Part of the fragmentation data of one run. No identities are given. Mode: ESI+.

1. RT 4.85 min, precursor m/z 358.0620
picco 83.084: 8
picco 109.100: 8
picco 111.053: 9
picco 134.094: 10
picco 149.026: 100
picco 171.007: 20
picco 173.020: 8
picco 177.068: 9
picco 207.067: 73
picco 208.072: 10
picco 229.047: 14
picco 229.059: 12
picco 230.152: 8
picco 238.217: 17
picco 254.219: 15
picco 256.227: 22
picco 256.240: 15
picco 258.104: 16
picco 260.059: 7
picco 277.160: 8
picco 286.185: 8
picco 313.078: 11

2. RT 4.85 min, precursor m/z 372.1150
picco 95.084: 4
picco 120.077: 9
picco 120.088: 17
picco 121.081: 4
picco 149.025: 100
picco 150.024: 4
picco 162.145: 5
picco 191.123: 4
picco 199.020: 5
picco 207.068: 28
picco 208.066: 4
picco 212.204: 4
picco 238.183: 5
picco 239.166: 7
picco 244.082: 5
picco 254.223: 5
picco 255.096: 5
picco 275.200: 4
picco 281.096: 4
picco 291.179: 4
picco 293.074: 3
picco 355.194: 4

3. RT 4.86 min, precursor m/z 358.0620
picco 70.064: 10
picco 83.050: 12
picco 103.063: 15
picco 128.069: 12
picco 149.024: 100
picco 150.028: 11
picco 171.007: 33
picco 207.065: 50
picco 207.076: 19
picco 210.186: 12
picco 211.047: 10
picco 222.127: 11
picco 229.048: 39
picco 234.123: 24
picco 238.221: 17
picco 255.215: 20
picco 256.229: 88
picco 259.149: 23
picco 260.056: 14
picco 261.129: 11
picco 277.150: 14
picco 323.205: 11

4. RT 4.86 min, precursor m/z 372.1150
picco 79.056: 15
picco 83.088: 7
picco 97.066: 7
picco 99.053: 6
picco 107.086: 6
picco 113.067: 9
picco 120.082: 26
picco 135.033: 6
picco 149.023: 100
picco 149.031: 32
picco 150.031: 15
picco 175.092: 7
picco 192.040: 13
picco 197.107: 8
picco 207.066: 53
picco 207.077: 14
picco 208.074: 11
picco 263.083: 9
picco 269.104: 13
picco 273.158: 7
picco 281.134: 6
picco 318.241: 8

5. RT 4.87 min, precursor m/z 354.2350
picco 84.046: 9
picco 102.055: 13
picco 109.100: 3
picco 112.114: 6
picco 121.106: 4
picco 131.045: 3
picco 160.052: 3
picco 160.086: 3
picco 184.135: 100
picco 185.139: 10
picco 207.113: 4
picco 208.103: 4
picco 228.112: 3
picco 229.134: 3
picco 254.100: 5
picco 254.182: 3
picco 254.866: 6
picco 255.080: 4
picco 272.094: 10
picco 272.138: 4
picco 279.103: 3
picco 354.236: 6

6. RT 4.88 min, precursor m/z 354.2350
picco 84.044: 4
picco 102.053: 4
picco 102.058: 9
picco 109.067: 2
picco 112.113: 7
picco 146.092: 4
picco 153.115: 2
picco 159.102: 2
picco 163.076: 2
picco 182.160: 3
picco 184.135: 100
picco 185.134: 12
picco 186.043: 2
picco 201.084: 2
picco 236.148: 3
picco 255.111: 3
picco 272.094: 6
picco 295.061: 3
picco 295.138: 3
picco 323.165: 3
picco 336.217: 4
picco 337.161: 2

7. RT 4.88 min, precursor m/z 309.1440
picco 79.060: 7
picco 91.058: 7
picco 105.038: 6
picco 107.058: 6
picco 107.084: 5
picco 111.045: 9
picco 111.052: 12
picco 112.113: 100
picco 119.089: 5
picco 137.095: 5
picco 149.099: 9
picco 159.124: 6
picco 169.091: 7
picco 175.051: 6
picco 185.062: 7
picco 196.104: 5
picco 210.085: 6
picco 210.094: 10
picco 228.102: 44
picco 251.091: 5
picco 251.133: 8
picco 293.228: 6

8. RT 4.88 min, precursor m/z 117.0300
picco 50.016: 2
picco 51.025: 3
picco 58.065: 3
picco 63.025: 2
picco 65.036: 2
picco 77.039: 28
picco 77.046: 5
picco 89.040: 100
picco 90.047: 47
picco 91.049: 4
picco 91.055: 6
picco 115.054: 10

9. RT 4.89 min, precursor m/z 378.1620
picco 121.038: 2
picco 133.096: 3
picco 149.025: 100
picco 150.025: 2
picco 150.035: 5
picco 161.146: 3
picco 206.119: 2
picco 207.066: 63
picco 208.068: 5
picco 296.133: 4
picco 333.207: 2
picco 338.134: 2
picco 361.180: 3

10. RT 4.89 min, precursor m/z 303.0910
picco 83.083: 12
picco 109.111: 13
picco 121.034: 13
picco 134.099: 13
picco 139.050: 53
picco 139.059: 27
picco 148.119: 13
picco 149.025: 13
picco 155.111: 13
picco 174.095: 20
picco 180.105: 22
picco 187.133: 20
picco 204.134: 44
picco 221.051: 13
picco 221.127: 56
picco 222.149: 100
picco 241.104: 12
picco 246.188: 20
picco 263.135: 37
picco 285.052: 20
picco 285.203: 25
picco 286.179: 59

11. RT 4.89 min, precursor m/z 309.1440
picco 81.073: 5
picco 82.063: 6
picco 99.044: 5
picco 100.115: 5
picco 107.083: 5
picco 111.046: 30
picco 112.110: 30
picco 112.119: 39
picco 123.082: 8
picco 169.086: 5
picco 183.109: 4
picco 211.095: 5
picco 213.203: 5
picco 221.149: 5
picco 223.098: 4
picco 223.113: 5
picco 228.103: 100
picco 251.111: 5
picco 251.133: 7
picco 264.159: 5
picco 273.214: 6
picco 291.208: 11

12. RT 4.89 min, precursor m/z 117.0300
picco 50.014: 2
picco 51.019: 3
picco 58.063: 2
picco 75.023: 3
picco 77.039: 34
picco 89.039: 100
picco 89.044: 25
picco 90.048: 57
picco 91.046: 4
picco 91.058: 18
picco 92.055: 4
picco 115.055: 14

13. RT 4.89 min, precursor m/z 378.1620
picco 89.066: 4
picco 149.024: 100
picco 207.063: 46
picco 207.074: 24
picco 208.068: 8
picco 208.081: 5
picco 249.124: 2
picco 259.075: 2
picco 272.100: 2
picco 314.211: 2
picco 361.175: 3
picco 361.238: 4

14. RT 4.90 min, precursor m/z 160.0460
picco 89.040: 8
picco 90.045: 14
picco 90.051: 10
picco 91.056: 10
picco 92.026: 2
picco 101.037: 3
picco 101.045: 8
picco 102.049: 34
picco 102.059: 4
picco 103.056: 4
picco 105.068: 2
picco 105.079: 2
picco 115.057: 5
picco 116.051: 5
picco 117.058: 100
picco 118.058: 7
picco 128.048: 9
picco 129.053: 6
picco 129.060: 15
picco 144.041: 3
picco 144.048: 5
picco 145.054: 12

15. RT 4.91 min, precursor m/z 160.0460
picco 75.022: 5
picco 77.043: 3
picco 78.050: 5
picco 89.038: 11
picco 89.043: 6
picco 90.045: 14
picco 90.055: 8
picco 91.052: 10
picco 91.061: 5
picco 102.047: 31
picco 105.072: 11
picco 115.052: 3
picco 115.060: 4
picco 117.056: 100
picco 117.065: 23
picco 128.048: 15
picco 128.056: 12
picco 129.057: 31
picco 144.050: 4
picco 145.045: 8
picco 145.053: 12
picco 146.060: 3

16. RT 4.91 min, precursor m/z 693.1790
picco 208.068: 2
picco 248.136: 4
picco 260.068: 4
picco 302.138: 3
picco 318.092: 3
picco 340.090: 2
picco 358.093: 100
picco 359.085: 5
picco 359.099: 4
picco 359.118: 9
picco 370.185: 3
picco 396.060: 4
picco 406.216: 3
picco 477.246: 5
picco 482.715: 3
picco 538.175: 3
picco 548.191: 3
picco 556.656: 3
picco 561.314: 7
picco 658.437: 4
picco 671.944: 3
picco 675.346: 3

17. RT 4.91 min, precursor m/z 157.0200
picco 74.945: 6
picco 77.038: 5
picco 89.038: 6
picco 92.061: 10
picco 115.055: 6
picco 116.046: 7
picco 116.058: 10
picco 117.052: 6
picco 127.052: 8
picco 127.059: 6
picco 128.062: 100
picco 129.068: 15
picco 141.067: 22
picco 141.073: 22
picco 142.076: 22
picco 142.085: 10
picco 143.077: 6
picco 145.073: 10
picco 155.079: 6

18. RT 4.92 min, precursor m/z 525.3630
picco 128.070: 38
picco 178.123: 45
picco 210.150: 86
picco 245.216: 37
picco 264.210: 59
picco 272.164: 35
picco 290.706: 46
picco 299.202: 38
picco 340.257: 49
picco 341.123: 67
picco 353.078: 32
picco 379.170: 60
picco 381.311: 75
picco 381.792: 33
picco 388.284: 60
picco 394.790: 35
picco 424.167: 53
picco 444.189: 38
picco 453.350: 100
picco 454.344: 33
picco 464.164: 44
picco 482.246: 42

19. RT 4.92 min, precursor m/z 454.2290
picco 95.052: 3
picco 104.108: 46
picco 105.113: 6
picco 112.115: 4
picco 149.023: 5
picco 182.153: 4
picco 184.073: 100
picco 184.134: 5
picco 215.051: 3
picco 258.111: 5
picco 265.108: 3
picco 265.119: 3
picco 266.214: 5
picco 270.160: 4
picco 283.256: 4
picco 293.151: 3
picco 295.149: 3
picco 296.056: 3
picco 367.144: 4
picco 436.305: 13
picco 437.261: 3
picco 437.325: 5

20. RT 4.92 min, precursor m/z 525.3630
picco 97.107: 41
picco 207.062: 66
picco 210.150: 66
picco 210.195: 100
picco 213.082: 34
picco 225.088: 37
picco 259.123: 40
picco 265.116: 49
picco 275.221: 60
picco 277.236: 37
picco 328.253: 47
picco 329.099: 42
picco 337.211: 43
picco 339.276: 43
picco 340.258: 34
picco 343.255: 40
picco 354.243: 34
picco 381.290: 73
picco 440.223: 45
picco 445.331: 39
picco 453.336: 54
picco 453.840: 36

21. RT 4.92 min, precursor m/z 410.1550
picco 84.084: 21
picco 110.066: 20
picco 112.109: 21
picco 127.075: 12
picco 137.097: 12
picco 139.075: 13
picco 149.015: 18
picco 149.025: 14
picco 157.057: 13
picco 186.103: 13
picco 189.056: 22
picco 189.065: 17
picco 207.066: 100
picco 210.148: 18
picco 249.043: 17
picco 265.099: 19
picco 265.108: 55
picco 266.115: 23
picco 308.965: 20
picco 328.115: 12
picco 381.251: 20
picco 393.149: 12

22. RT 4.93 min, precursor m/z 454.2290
picco 104.107: 24
picco 104.115: 7
picco 111.086: 3
picco 125.002: 2
picco 184.074: 100
picco 225.125: 3
picco 233.098: 2
picco 246.099: 2
picco 258.116: 4
picco 306.198: 2
picco 307.154: 2
picco 325.260: 3
picco 436.258: 7
picco 436.309: 12
picco 437.246: 4
picco 437.316: 3
picco 438.345: 3

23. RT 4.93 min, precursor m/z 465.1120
picco 181.058: 4
picco 210.154: 5
picco 229.071: 13
picco 251.095: 6
picco 322.150: 3
picco 347.112: 5
picco 365.122: 100
picco 366.131: 21
picco 368.064: 5
picco 393.132: 3

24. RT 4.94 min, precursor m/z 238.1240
picco 92.008: 57
picco 105.070: 76
picco 109.062: 44
picco 109.069: 80
picco 109.108: 100
picco 110.060: 89
picco 110.069: 43
picco 110.982: 81
picco 111.047: 45
picco 115.062: 51
picco 128.072: 43
picco 131.079: 44
picco 156.070: 64
picco 165.095: 43
picco 179.106: 41
picco 182.106: 56
picco 196.120: 51
picco 197.100: 63
picco 208.111: 52
picco 210.128: 85
picco 218.106: 67
picco 223.136: 43

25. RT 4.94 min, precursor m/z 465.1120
picco 112.110: 4
picco 129.055: 9
picco 135.075: 9
picco 140.067: 5
picco 145.071: 5
picco 149.027: 7
picco 161.104: 6
picco 169.087: 5
picco 203.114: 5
picco 207.082: 8
picco 229.069: 10
picco 265.111: 5
picco 267.147: 4
picco 277.080: 6
picco 313.260: 5
picco 347.113: 4
picco 351.138: 12
picco 365.120: 100
picco 365.185: 7
picco 366.121: 19
picco 431.128: 5
picco 447.287: 8

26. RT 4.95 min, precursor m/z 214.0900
picco 83.086: 6
picco 91.053: 6
picco 92.054: 4
picco 128.062: 5
picco 131.071: 5
picco 136.045: 4
picco 141.069: 4
picco 141.078: 3
picco 144.059: 6
picco 157.088: 8
picco 158.084: 5
picco 158.097: 23
picco 159.115: 3
picco 168.083: 9
picco 170.098: 4
picco 171.098: 12
picco 186.094: 100
picco 187.097: 15
picco 187.108: 4
picco 199.133: 8
picco 199.141: 8
picco 214.093: 13

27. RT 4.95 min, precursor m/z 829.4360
picco 130.088: 2
picco 140.030: 2
picco 386.310: 2
picco 426.865: 2
picco 454.175: 3
picco 509.325: 2
picco 520.142: 2
picco 575.077: 3
picco 616.744: 2
picco 619.238: 2
picco 624.078: 4
picco 627.229: 3
picco 678.307: 3
picco 681.910: 5
picco 687.270: 2
picco 747.659: 2
picco 769.544: 3
picco 794.333: 3
picco 796.574: 15
picco 807.898: 3
picco 826.424: 6
picco 829.441: 100

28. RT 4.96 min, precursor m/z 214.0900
picco 92.050: 6
picco 115.051: 9
picco 127.054: 11
picco 128.070: 8
picco 129.058: 6
picco 131.085: 7
picco 157.088: 22
picco 158.095: 34
picco 158.107: 6
picco 168.084: 10
picco 169.077: 5
picco 170.099: 13
picco 171.103: 9
picco 171.112: 8
picco 185.086: 14
picco 185.112: 6
picco 186.091: 100
picco 186.100: 36
picco 198.128: 7
picco 199.131: 10
picco 199.142: 13
picco 214.088: 35

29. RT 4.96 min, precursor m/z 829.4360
picco 163.115: 5
picco 225.153: 5
picco 442.158: 4
picco 609.365: 5
picco 615.223: 7
picco 633.283: 6
picco 655.255: 4
picco 657.791: 16
picco 677.214: 5
picco 732.240: 4
picco 747.326: 6
picco 749.265: 12
picco 769.725: 7
picco 778.743: 5
picco 782.186: 12
picco 784.375: 8
picco 790.221: 7
picco 799.360: 5
picco 808.396: 5
picco 812.570: 17
picco 819.909: 9
picco 829.426: 100

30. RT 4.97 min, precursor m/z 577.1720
picco 168.070: 54
picco 207.066: 66
picco 280.010: 75
picco 340.184: 46
picco 348.677: 46
picco 362.113: 95
picco 375.179: 49
picco 392.248: 59
picco 411.156: 49
picco 444.115: 78
picco 448.237: 46
picco 458.248: 97
picco 497.181: 51
picco 517.317: 52
picco 533.195: 54
picco 543.093: 52
picco 554.864: 100
picco 555.383: 57
picco 559.322: 47
picco 560.170: 65
picco 560.324: 82
picco 566.968: 56

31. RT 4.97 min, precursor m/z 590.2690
picco 97.108: 15
picco 104.109: 13
picco 105.111: 13
picco 127.038: 12
picco 129.108: 18
picco 158.116: 100
picco 158.127: 47
picco 187.052: 14
picco 223.156: 14
picco 224.149: 27
picco 237.128: 19
picco 344.170: 63
picco 362.187: 40
picco 364.127: 15
picco 389.204: 18
picco 416.153: 12
picco 430.234: 18
picco 453.193: 17
picco 531.227: 13
picco 536.095: 12
picco 548.183: 17
picco 574.222: 17

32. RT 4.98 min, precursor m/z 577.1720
picco 94.061: 55
picco 147.121: 77
picco 183.123: 45
picco 207.076: 85
picco 281.114: 62
picco 296.199: 64
picco 305.141: 61
picco 312.135: 53
picco 313.115: 53
picco 357.217: 58
picco 372.389: 49
picco 386.116: 54
picco 420.227: 47
picco 448.091: 49
picco 464.253: 53
picco 467.329: 46
picco 519.141: 47
picco 519.204: 58
picco 554.879: 81
picco 554.900: 58
picco 560.318: 86
picco 568.802: 100

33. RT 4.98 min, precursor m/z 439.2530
picco 83.064: 15
picco 84.047: 39
picco 95.093: 13
picco 101.071: 15
picco 102.055: 16
picco 105.072: 11
picco 119.093: 11
picco 129.066: 85
picco 129.076: 46
picco 130.049: 100
picco 130.060: 33
picco 133.102: 14
picco 135.118: 13
picco 145.105: 19
picco 147.077: 97
picco 147.115: 18
picco 159.120: 19
picco 163.114: 12
picco 175.116: 15
picco 257.195: 15
picco 275.204: 69
picco 276.204: 12

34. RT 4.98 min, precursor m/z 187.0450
picco 91.055: 13
picco 111.027: 18
picco 115.057: 100
picco 117.071: 20
picco 125.044: 8
picco 127.055: 41
picco 128.047: 12
picco 130.079: 11
picco 131.056: 10
picco 131.085: 31
picco 141.067: 12
picco 141.075: 43
picco 142.077: 11
picco 143.064: 11
picco 144.055: 49
picco 144.066: 16
picco 145.067: 17
picco 145.095: 21
picco 146.068: 12
picco 159.045: 24
picco 172.082: 14
picco 173.062: 11

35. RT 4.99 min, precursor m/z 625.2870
picco 128.083: 100
picco 155.107: 30
picco 173.084: 31
picco 207.079: 32
picco 255.187: 30
picco 259.102: 45
picco 319.142: 25
picco 347.117: 30
picco 365.098: 34
picco 405.270: 32
picco 434.076: 25
picco 455.197: 37
picco 480.702: 43
picco 515.270: 43
picco 526.248: 26
picco 567.298: 28
picco 582.666: 42
picco 594.206: 28
picco 609.203: 36
picco 609.375: 32
picco 617.774: 54
picco 621.458: 29

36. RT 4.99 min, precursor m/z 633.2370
picco 111.045: 54
picco 127.086: 82
picco 175.129: 64
picco 177.111: 46
picco 178.058: 59
picco 231.073: 41
picco 303.115: 95
picco 365.195: 46
picco 382.155: 51
picco 409.195: 59
picco 464.264: 100
picco 498.162: 43
picco 502.817: 46
picco 552.854: 74
picco 555.150: 50
picco 559.175: 54
picco 582.292: 50
picco 588.853: 50
picco 604.166: 51
picco 610.407: 70
picco 610.912: 49
picco 615.207: 80

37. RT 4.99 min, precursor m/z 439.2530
picco 83.061: 8
picco 84.045: 26
picco 95.086: 6
picco 101.073: 6
picco 105.071: 11
picco 119.086: 6
picco 129.065: 64
picco 129.071: 22
picco 130.050: 100
picco 131.095: 6
picco 147.076: 35
picco 147.083: 14
picco 147.113: 6
picco 147.122: 11
picco 159.117: 7
picco 163.109: 7
picco 257.190: 17
picco 275.194: 17
picco 275.205: 22
picco 276.206: 6
picco 276.217: 6
picco 439.254: 8

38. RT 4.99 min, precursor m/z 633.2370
picco 134.048: 44
picco 149.022: 41
picco 195.057: 56
picco 222.049: 36
picco 305.129: 65
picco 309.251: 35
picco 316.154: 50
picco 367.211: 84
picco 382.894: 95
picco 383.116: 38
picco 387.237: 48
picco 406.155: 59
picco 426.318: 71
picco 482.402: 38
picco 483.695: 38
picco 509.903: 38
picco 517.757: 98
picco 575.411: 100
picco 580.435: 43
picco 599.351: 45
picco 606.304: 60
picco 616.242: 36

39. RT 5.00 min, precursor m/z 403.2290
picco 84.046: 26
picco 89.061: 17
picco 101.075: 8
picco 117.070: 9
picco 119.086: 9
picco 123.079: 7
picco 129.069: 14
picco 130.051: 100
picco 131.087: 8
picco 133.097: 11
picco 145.101: 22
picco 147.078: 18
picco 147.112: 9
picco 159.119: 14
picco 173.135: 23
picco 181.110: 6
picco 215.188: 8
picco 240.186: 7
picco 257.185: 17
picco 257.197: 23
picco 282.127: 7
picco 340.222: 6

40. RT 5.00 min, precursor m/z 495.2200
picco 148.113: 17
picco 156.081: 33
picco 212.151: 25
picco 236.094: 26
picco 236.102: 20
picco 250.114: 100
picco 251.133: 18
picco 305.136: 17
picco 318.143: 66
picco 321.150: 54
picco 331.158: 25
picco 331.175: 41
picco 335.158: 21
picco 335.171: 41
picco 340.103: 19
picco 364.166: 30
picco 374.768: 19
picco 387.217: 29
picco 477.202: 36
picco 477.238: 18
picco 478.234: 22
picco 495.220: 58

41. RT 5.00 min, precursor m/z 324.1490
picco 84.046: 100
picco 91.053: 39
picco 94.078: 43
picco 107.085: 53
picco 107.092: 39
picco 109.111: 41
picco 112.118: 40
picco 129.051: 35
picco 137.088: 54
picco 149.098: 36
picco 161.142: 44
picco 198.152: 47
picco 201.057: 54
picco 210.153: 37
picco 227.098: 35
picco 242.118: 57
picco 242.135: 55
picco 243.173: 88
picco 265.089: 55
picco 266.173: 39
picco 293.080: 31
picco 293.088: 54

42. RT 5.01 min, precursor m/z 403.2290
picco 84.046: 9
picco 84.051: 6
picco 89.064: 7
picco 101.073: 6
picco 105.074: 7
picco 117.067: 8
picco 119.085: 7
picco 129.067: 19
picco 130.051: 100
picco 131.089: 6
picco 133.090: 7
picco 133.102: 11
picco 144.078: 6
picco 145.103: 7
picco 147.079: 21
picco 159.116: 33
picco 173.132: 21
picco 215.170: 6
picco 229.199: 7
picco 239.181: 20
picco 257.189: 43
picco 275.204: 14

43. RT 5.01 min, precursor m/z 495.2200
picco 207.064: 60
picco 236.093: 53
picco 236.110: 43
picco 250.110: 71
picco 251.112: 26
picco 259.107: 49
picco 284.185: 69
picco 318.139: 100
picco 319.150: 46
picco 321.148: 71
picco 329.138: 35
picco 335.157: 49
picco 335.179: 86
picco 347.210: 32
picco 416.210: 72
picco 437.360: 26
picco 442.246: 26
picco 455.271: 26
picco 477.205: 57
picco 477.236: 53
picco 477.285: 44
picco 478.218: 50

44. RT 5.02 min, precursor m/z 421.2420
picco 83.062: 5
picco 84.045: 11
picco 105.071: 3
picco 107.085: 4
picco 119.085: 4
picco 129.067: 29
picco 130.050: 52
picco 133.102: 5
picco 145.103: 4
picco 147.077: 21
picco 147.118: 5
picco 149.023: 34
picco 149.097: 6
picco 159.119: 4
picco 171.006: 13
picco 207.066: 47
picco 208.069: 4
picco 229.047: 100
picco 230.051: 9
picco 257.195: 7
picco 275.202: 34
picco 276.203: 5

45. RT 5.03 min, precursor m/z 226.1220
picco 69.068: 32
picco 77.047: 34
picco 95.077: 28
picco 98.062: 28
picco 111.080: 35
picco 121.107: 95
picco 122.031: 71
picco 126.089: 38
picco 138.096: 31
picco 142.074: 48
picco 149.090: 37
picco 154.064: 31
picco 154.088: 32
picco 175.107: 37
picco 180.144: 65
picco 196.114: 69
picco 197.113: 31
picco 198.122: 30
picco 208.137: 62
picco 210.129: 100
picco 211.133: 72
picco 211.145: 52

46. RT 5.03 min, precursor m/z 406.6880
picco 112.086: 12
picco 112.120: 13
picco 204.979: 17
picco 204.990: 9
picco 205.083: 9
picco 209.060: 15
picco 232.121: 12
picco 236.090: 11
picco 261.096: 9
picco 263.028: 15
picco 263.133: 15
picco 311.169: 16
picco 316.204: 10
picco 322.131: 9
picco 328.197: 11
picco 347.178: 9
picco 347.190: 9
picco 348.190: 17
picco 365.193: 100
picco 366.201: 16
picco 389.180: 10
picco 389.249: 10

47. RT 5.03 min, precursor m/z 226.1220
picco 79.062: 68
picco 91.057: 79
picco 105.072: 100
picco 106.071: 41
picco 109.099: 85
picco 111.104: 81
picco 113.969: 46
picco 115.056: 49
picco 116.077: 45
picco 119.088: 39
picco 120.079: 67
picco 121.025: 46
picco 134.097: 47
picco 135.078: 41
picco 150.024: 40
picco 161.053: 50
picco 162.131: 95
picco 171.102: 72
picco 180.136: 61
picco 210.126: 41
picco 211.130: 45
picco 211.148: 61

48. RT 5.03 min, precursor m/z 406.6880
picco 101.069: 24
picco 113.103: 24
picco 122.103: 26
picco 135.077: 22
picco 147.130: 37
picco 149.108: 47
picco 204.978: 22
picco 204.990: 34
picco 207.067: 70
picco 207.076: 41
picco 241.121: 26
picco 263.028: 72
picco 263.132: 28
picco 265.205: 21
picco 291.018: 22
picco 292.201: 25
picco 295.143: 22
picco 325.009: 35
picco 347.183: 22
picco 359.194: 22
picco 365.190: 100
picco 366.196: 56

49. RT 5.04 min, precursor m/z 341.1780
picco 67.054: 2
picco 79.056: 3
picco 81.070: 5
picco 83.062: 12
picco 84.046: 28
picco 91.056: 2
picco 93.072: 7
picco 102.058: 4
picco 107.086: 6
picco 117.068: 2
picco 129.067: 19
picco 130.050: 100
picco 131.050: 2
picco 131.059: 3
picco 131.087: 3
picco 133.099: 2
picco 135.118: 2
picco 147.076: 13
picco 147.085: 5
picco 149.133: 6
picco 159.120: 2
picco 195.141: 4

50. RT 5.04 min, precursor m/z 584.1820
picco 204.981: 12
picco 206.022: 11
picco 207.065: 17
picco 235.046: 9
picco 263.024: 6
picco 264.023: 4
picco 264.065: 43
picco 265.107: 20
picco 266.115: 3
picco 281.032: 12
picco 302.092: 100
picco 303.094: 7
picco 443.146: 14
picco 443.651: 11
picco 444.148: 2
picco 487.091: 5
picco 545.142: 2

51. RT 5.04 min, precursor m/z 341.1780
picco 79.058: 4
picco 81.070: 5
picco 83.060: 5
picco 84.045: 25
picco 84.050: 11
picco 93.073: 7
picco 95.087: 4
picco 101.071: 5
picco 102.054: 4
picco 107.088: 6
picco 129.067: 24
picco 130.050: 100
picco 133.110: 4
picco 135.118: 4
picco 147.078: 24
picco 149.025: 3
picco 149.134: 4
picco 159.120: 5
picco 195.137: 8
picco 198.189: 3
picco 204.983: 3
picco 207.066: 3

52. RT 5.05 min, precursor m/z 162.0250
picco 65.038: 100
picco 74.010: 6
picco 75.025: 32
picco 77.043: 13
picco 89.041: 5
picco 91.052: 15
picco 92.045: 5
picco 93.031: 18
picco 93.035: 6
picco 93.076: 5
picco 103.020: 5
picco 103.029: 12
picco 105.071: 13
picco 107.073: 8
picco 116.055: 5
picco 117.064: 5
picco 119.049: 7
picco 121.018: 5
picco 121.031: 35
picco 121.039: 7
picco 144.081: 5
picco 147.081: 12

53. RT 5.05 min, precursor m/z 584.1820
picco 204.982: 10
picco 206.025: 8
picco 207.068: 15
picco 235.045: 10
picco 263.022: 6
picco 264.066: 35
picco 265.108: 16
picco 281.036: 13
picco 302.091: 100
picco 303.094: 6
picco 411.040: 3
picco 429.048: 3
picco 443.147: 13
picco 469.083: 3
picco 487.095: 4
picco 545.134: 3

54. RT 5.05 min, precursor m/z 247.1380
picco 77.042: 24
picco 79.054: 68
picco 91.054: 64
picco 93.072: 55
picco 95.093: 38
picco 103.056: 17
picco 105.064: 25
picco 105.070: 100
picco 115.056: 27
picco 117.066: 24
picco 117.074: 49
picco 119.086: 54
picco 131.085: 33
picco 133.066: 20
picco 133.101: 47
picco 145.103: 34
picco 155.092: 26
picco 157.103: 24
picco 159.120: 25
picco 187.146: 19
picco 189.058: 21
picco 229.166: 23

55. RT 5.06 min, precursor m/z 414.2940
picco 79.057: 11
picco 97.072: 12
picco 114.093: 11
picco 125.103: 21
picco 132.108: 12
picco 145.058: 11
picco 147.121: 12
picco 149.025: 67
picco 151.116: 10
picco 155.090: 9
picco 157.050: 15
picco 207.063: 73
picco 207.076: 40
picco 215.127: 100
picco 245.192: 10
picco 251.126: 12
picco 252.135: 10
picco 275.212: 11
picco 333.186: 14
picco 338.255: 10
picco 350.202: 16
picco 350.229: 13

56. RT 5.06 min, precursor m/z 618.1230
picco 149.020: 7
picco 149.029: 6
picco 207.070: 16
picco 219.977: 6
picco 289.092: 8
picco 297.153: 7
picco 313.991: 8
picco 317.092: 6
picco 341.142: 7
picco 341.984: 20
picco 356.116: 5
picco 368.977: 9
picco 369.981: 7
picco 382.019: 10
picco 385.974: 100
picco 386.975: 23
picco 400.019: 19
picco 400.036: 15
picco 403.989: 5
picco 427.013: 6
picco 445.026: 5
picco 601.335: 7

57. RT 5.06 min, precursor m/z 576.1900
picco 149.026: 25
picco 167.032: 17
picco 198.045: 15
picco 207.067: 100
picco 225.079: 16
picco 227.055: 15
picco 247.052: 24
picco 256.075: 59
picco 257.076: 26
picco 265.059: 41
picco 265.108: 29
picco 323.168: 27
picco 369.129: 22
picco 391.228: 14
picco 413.072: 27
picco 435.142: 14
picco 435.170: 21
picco 435.665: 21
picco 436.154: 31
picco 471.120: 38
picco 472.117: 30
picco 532.302: 16

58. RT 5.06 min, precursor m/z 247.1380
picco 79.053: 15
picco 79.059: 13
picco 81.069: 20
picco 91.056: 74
picco 93.069: 12
picco 103.055: 17
picco 105.071: 100
picco 107.084: 10
picco 115.053: 25
picco 117.071: 53
picco 119.087: 58
picco 121.066: 17
picco 131.087: 61
picco 133.098: 12
picco 133.107: 23
picco 135.080: 12
picco 141.073: 14
picco 145.103: 62
picco 149.096: 16
picco 157.103: 14
picco 159.118: 21
picco 187.106: 10

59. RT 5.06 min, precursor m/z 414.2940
picco 107.051: 9
picco 107.082: 10
picco 107.090: 10
picco 114.083: 14
picco 114.090: 12
picco 126.095: 10
picco 149.024: 93
picco 191.155: 11
picco 204.977: 11
picco 207.069: 100
picco 210.154: 22
picco 215.130: 46
picco 265.107: 21
picco 284.190: 14
picco 290.102: 16
picco 296.235: 18
picco 316.159: 10
picco 333.187: 23
picco 350.196: 11
picco 350.209: 12
picco 373.176: 10
picco 397.206: 16

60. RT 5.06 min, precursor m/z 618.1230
picco 110.979: 10
picco 207.058: 17
picco 207.069: 15
picco 277.996: 19
picco 318.098: 11
picco 319.102: 12
picco 341.968: 10
picco 341.985: 11
picco 363.182: 10
picco 368.967: 9
picco 385.962: 35
picco 385.976: 100
picco 386.981: 27
picco 399.123: 10
picco 400.025: 69
picco 406.192: 11
picco 439.020: 10
picco 444.016: 12
picco 484.047: 11
picco 578.303: 19
picco 610.732: 12
picco 618.115: 12

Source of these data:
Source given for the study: cover crops
Preparation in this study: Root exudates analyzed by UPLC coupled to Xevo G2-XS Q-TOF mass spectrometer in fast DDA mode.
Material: root exudate
Data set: CoverCrop RootExudates LCMS/MS DDA
Repository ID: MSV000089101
